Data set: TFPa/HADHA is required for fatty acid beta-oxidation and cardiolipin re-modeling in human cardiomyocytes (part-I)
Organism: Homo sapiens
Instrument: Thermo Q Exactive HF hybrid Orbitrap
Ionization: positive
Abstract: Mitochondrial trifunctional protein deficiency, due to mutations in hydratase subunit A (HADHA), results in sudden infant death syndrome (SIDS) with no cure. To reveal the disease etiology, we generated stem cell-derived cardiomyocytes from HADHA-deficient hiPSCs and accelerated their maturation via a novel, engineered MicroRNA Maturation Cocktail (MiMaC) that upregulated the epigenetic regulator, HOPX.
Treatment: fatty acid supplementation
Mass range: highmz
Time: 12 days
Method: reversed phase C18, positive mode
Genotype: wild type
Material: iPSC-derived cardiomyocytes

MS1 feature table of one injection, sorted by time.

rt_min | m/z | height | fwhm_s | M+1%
5.17 | 1241.3366 | 4.0e4 | 2 | 86
5.17 | 1239.8148 | 4.0e4 | 3 | -
5.17 | 1670.0254 | 3.7e4 | 3 | -
5.17 | 1658.5590 | 3.6e4 | 2 | -
5.17 | 1543.5932 | 3.5e4 | 2 | -
5.17 | 1707.0452 | 3.5e4 | 4 | 99
5.17 | 1231.3208 | 3.3e4 | 2 | -
5.17 | 1279.7872 | 2.2e5 | 4 | 60
5.17 | 1589.0942 | 1.5e5 | 6 | -
5.17 | 1601.1630 | 1.5e5 | 2 | -
5.17 | 1567.1255 | 1.1e5 | 3 | -
5.17 | 1514.1562 | 8.6e4 | 2 | -
5.17 | 1622.0332 | 8.6e4 | 3 | -
5.17 | 1638.0752 | 8.4e4 | 3 | 58
5.17 | 1646.0137 | 7.7e4 | 2 | -
5.17 | 1616.1515 | 7.6e4 | 7 | -
5.17 | 1947.8841 | 7.6e4 | 2 | -
5.17 | 1590.5892 | 7.5e4 | 4 | 132
5.17 | 1602.5848 | 7.5e4 | 6 | -
5.17 | 1576.5950 | 6.6e4 | 3 | 92
5.17 | 1615.5819 | 6.3e4 | 5 | -
5.17 | 1649.5772 | 5.6e4 | 6 | -
5.17 | 1613.5945 | 5.5e4 | 2 | -
5.17 | 1647.5749 | 5.4e4 | 5 | -
5.17 | 1573.6102 | 5.0e4 | 2 | -
5.17 | 1550.0099 | 4.9e4 | 2 | 96
5.17 | 1563.5896 | 4.6e4 | 3 | -
5.17 | 1218.2982 | 4.6e4 | 3 | -
5.17 | 1681.0436 | 4.4e4 | 4 | 101
5.17 | 1691.0614 | 4.3e4 | 5 | 96
5.17 | 1940.8935 | 3.9e4 | 4 | -
5.17 | 1917.8956 | 3.8e4 | 2 | -
5.17 | 1206.3165 | 3.7e4 | 2 | 108
5.17 | 1568.5978 | 3.7e4 | 2 | -
5.17 | 1593.0596 | 3.7e4 | 2 | -
5.17 | 1561.6095 | 3.4e4 | 2 | -
5.17 | 1915.8951 | 3.4e4 | 2 | -
5.17 | 1943.8857 | 3.3e4 | 3 | 141
5.17 | 1282.7997 | 2.8e4 | 4 | -
5.17 | 1736.0280 | 2.8e4 | 1 | -
